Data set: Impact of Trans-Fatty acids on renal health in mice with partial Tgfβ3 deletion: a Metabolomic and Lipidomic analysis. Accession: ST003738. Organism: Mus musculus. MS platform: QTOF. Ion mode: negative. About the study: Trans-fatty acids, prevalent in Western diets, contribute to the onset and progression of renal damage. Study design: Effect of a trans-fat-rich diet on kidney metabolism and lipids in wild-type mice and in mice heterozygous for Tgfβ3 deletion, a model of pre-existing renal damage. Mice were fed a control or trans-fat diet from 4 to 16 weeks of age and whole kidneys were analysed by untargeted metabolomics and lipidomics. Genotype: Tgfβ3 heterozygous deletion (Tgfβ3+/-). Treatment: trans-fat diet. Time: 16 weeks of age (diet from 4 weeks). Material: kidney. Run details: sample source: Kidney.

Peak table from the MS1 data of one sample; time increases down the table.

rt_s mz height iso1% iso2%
1363 424.983 1.2e3 - -
1363 128.932 1.1e3 - -
1363 1348.225 1.0e3 - -
1364 394.976 2.4e3 - -
1364 344.979 1.7e3 - -
1364 545.969 1.4e3 - -
1364 372.975 1.0e3 - -
1365 168.989 3.5e3 - -
1365 645.963 3.2e3 - -
1365 328.982 2.5e3 - -
1365 576.973 1.4e3 - -
1365 674.957 1.4e3 - -
1365 524.977 1.3e3 - -
1365 306.912 1.1e3 - -
1366 542.967 3.7e3 - -
1366 794.621 2.9e3 58 -
1366 231.989 2.8e3 - -
1366 592.964 2.8e3 - -
1366 336.861 2.6e3 - -
1366 662.961 1.9e3 - -
1366 354.980 1.2e3 - -
1366 270.978 1.2e3 - -
1366 404.977 1.1e3 - -
1366 162.933 1.0e3 - -
1366 656.964 9.8e2 - -
1366 236.929 9.7e2 - -
1367 695.959 3.4e3 - -
1367 512.972 1.7e3 - -
1367 726.963 1.7e3 - -
1367 610.974 1.2e3 - -
1367 526.977 1.1e3 - -
1367 454.975 1.0e3 - -
1367 148.950 9.9e2 - -
1368 244.985 2.3e3 - -
1368 550.973 2.1e3 - -
1368 762.952 1.3e3 - -
1368 178.950 1.3e3 - -
1369 650.966 2.4e3 - -
1369 626.969 1.6e3 - -
1369 258.982 1.5e3 - -
1369 812.947 1.3e3 - -
1369 706.959 9.8e2 - -
1369 473.284 9.5e2 - -
1370 444.973 3.4e3 - -
1370 600.970 2.6e3 - -
1370 500.976 1.4e3 - -
1370 116.986 1.2e3 - -
1370 398.883 1.1e3 - -
1370 184.919 9.8e2 - -
1370 428.978 9.7e2 - -
1371 278.987 3.1e3 - -
1371 700.962 2.3e3 - -
1371 562.969 1.8e3 - -
1371 574.969 1.1e3 - -
1371 550.799 9.8e2 - -
1371 151.895 9.6e2 - -
1372 144.869 1.0e3 - -
1372 321.892 9.5e2 - -
1373 100.953 3.5e3 - -
1373 336.877 1.8e3 - -
1373 236.945 1.1e3 - -
1373 264.998 1.1e3 - -
1373 556.814 1.0e3 - -
1373 322.977 1.0e3 - -
1374 612.965 1.8e3 - -
1374 339.875 1.1e3 - -
1374 660.971 1.1e3 - -
1374 756.955 1.1e3 - -
1374 696.968 1.0e3 - -
1374 688.962 1.0e3 - -
1375 172.991 2.1e3 - -
1375 218.985 1.7e3 - -
1375 1323.202 9.6e2 - -
1376 94.994 1.0e3 - -
1377 233.946 1.0e3 - -
1378 624.962 1.1e3 - -
1379 188.933 2.0e3 - -
1379 296.991 1.7e3 - -
1379 166.923 1.4e3 - -
1379 342.850 1.1e3 - -
1379 480.879 9.5e2 - -
1380 191.001 1.1e3 - -
1381 521.991 1.2e3 - -
1381 814.098 1.1e3 - -
1381 236.947 1.1e3 - -
1381 367.902 1.0e3 - -
1381 1258.209 9.6e2 - -
1382 796.961 1.2e3 - -
1382 1322.207 9.5e2 - -
1383 248.884 1.2e3 - -
1385 340.858 1.5e3 - -
1385 184.920 9.5e2 - -
1386 178.952 1.2e3 - -
1386 185.925 9.7e2 - -
1387 774.948 1.5e3 - -
1387 390.878 9.8e2 - -
1389 276.900 1.1e3 - -
1390 596.007 1.1e3 - -
1390 181.926 1.1e3 - -
1390 416.848 1.0e3 - -
